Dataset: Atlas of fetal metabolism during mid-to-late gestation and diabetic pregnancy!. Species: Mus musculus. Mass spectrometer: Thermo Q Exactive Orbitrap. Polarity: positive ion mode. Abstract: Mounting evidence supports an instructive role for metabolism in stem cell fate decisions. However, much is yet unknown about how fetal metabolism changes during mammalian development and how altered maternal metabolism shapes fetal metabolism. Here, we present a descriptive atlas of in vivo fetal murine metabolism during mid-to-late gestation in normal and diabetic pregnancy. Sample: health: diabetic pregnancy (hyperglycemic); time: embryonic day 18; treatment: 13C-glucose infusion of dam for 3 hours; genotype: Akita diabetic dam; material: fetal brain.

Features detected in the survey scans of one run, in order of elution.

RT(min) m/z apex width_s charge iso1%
9.40 315.1845 3.2e4 28 - -
9.40 502.9840 2.2e4 22 - -
9.45 427.0936 9.3e4 19 - -
9.45 684.2532 7.7e4 28 1 31
9.45 366.0951 2.5e4 16 - -
9.45 295.1489 2.3e4 47 - -
9.45 214.9703 2.2e4 53 - -
9.45 145.1332 1.5e4 16 - -
9.51 529.9854 6.1e4 34 - -
9.51 621.9435 6.0e4 41 - -
9.51 538.0817 3.6e4 16 - -
9.51 386.0458 3.1e4 22 - -
9.51 605.9775 3.1e4 25 - -
9.51 725.9231 2.9e4 22 - -
9.51 649.0200 2.5e4 22 - -
9.56 212.1763 1.7e5 116 1 6
9.56 260.0521 1.1e5 22 - -
9.56 136.0614 9.9e4 178 - -
9.56 627.9466 7.0e4 25 1 28
9.56 228.1951 6.3e4 528 - -
9.56 180.0439 4.9e4 54 - -
9.56 828.5880 4.6e4 54 - -
9.56 327.5953 4.5e4 19 - -
9.56 426.9897 4.5e4 25 - -
9.56 212.1140 3.5e4 19 - -
9.56 152.0560 3.0e4 19 - -
9.56 912.0020 2.8e4 16 - -
9.56 190.0493 2.5e4 328 - -
9.56 308.1513 2.1e4 25 - -
9.56 213.1312 1.6e4 40 - -
9.56 649.9294 1.5e4 16 - -
9.56 589.0074 1.4e4 19 - -
9.56 513.0181 1.3e4 13 - -
9.56 78.8650 1.3e4 22 - -
9.56 279.1004 1.0e4 34 - -
9.56 118.1004 9.5e3 19 - -
9.61 710.3618 1.6e5 44 - -
9.61 139.0175 1.5e5 523 - -
9.61 621.0659 1.4e5 38 1 18
9.61 710.5050 1.3e5 38 - -
9.61 256.1645 1.3e5 591 - -
9.61 709.6459 1.1e5 54 1 54
9.61 828.2540 9.4e4 51 - -
9.61 546.9970 8.6e4 25 1 23
9.61 828.4211 6.5e4 51 - -
9.61 993.7039 5.0e4 34 - -
9.61 993.5044 4.6e4 51 - -
9.61 195.0873 4.1e4 184 - -
9.61 274.0134 3.7e4 16 - -
9.61 97.9915 3.6e4 523 - -
9.61 586.9742 3.4e4 28 - -
9.61 177.0502 3.1e4 19 - -
9.61 994.1045 2.2e4 28 - -
9.61 176.0371 2.1e4 13 - -
9.61 389.0941 1.9e4 13 - -
9.61 78.8809 1.7e4 41 - -
9.61 78.8968 1.7e4 38 - -
9.61 567.9678 1.7e4 19 - -
9.61 155.1062 1.5e4 188 - -
9.61 468.0037 1.5e4 16 - -
9.61 186.1232 1.3e4 25 - -
9.66 319.1123 1.9e5 19 1 11
9.66 212.0109 1.8e5 54 - -
9.66 828.0869 1.1e5 47 - -
9.66 281.0726 9.7e4 22 1 31
9.66 768.0302 9.6e4 19 1 23
9.66 284.0826 8.9e4 15 - -
9.66 521.0650 7.7e4 15 - -
9.66 127.0388 6.1e4 15 - -
9.66 212.1082 5.8e4 104 - -
9.66 264.0464 5.8e4 22 - -
9.66 267.0559 5.5e4 15 - -
9.66 207.0050 5.3e4 19 - -
9.66 472.1233 4.4e4 15 - -
9.66 790.0027 4.0e4 15 - -
9.66 364.0987 3.9e4 16 - -
9.66 828.7554 3.4e4 51 - -
9.66 993.9047 3.0e4 25 - -
9.66 827.7521 2.9e4 54 - -
9.66 228.0254 2.7e4 15 - -
9.66 249.0458 2.7e4 12 - -
9.66 993.3023 2.7e4 54 - -
9.66 212.1197 2.6e4 35 - -
9.66 484.2748 2.6e4 19 - -
9.66 750.0667 2.6e4 22 - -
9.66 246.0358 2.5e4 13 - -
9.66 145.0967 2.4e4 38 - -
9.66 828.9205 2.4e4 15 - -
9.66 417.1602 2.3e4 25 - -
9.66 231.0356 2.2e4 19 - -
9.66 97.0279 1.9e4 19 - -
9.66 290.0714 1.2e4 16 - -
9.66 270.1804 1.1e4 31 - -
9.66 118.0685 9.6e3 25 - -
9.71 621.8179 1.0e5 34 - -
9.71 262.1383 4.8e4 19 - -
9.71 551.9504 3.9e4 31 - -
9.71 462.1926 2.9e4 16 - -
9.71 503.1020 2.8e4 19 - -
9.71 320.1078 2.6e4 19 - -
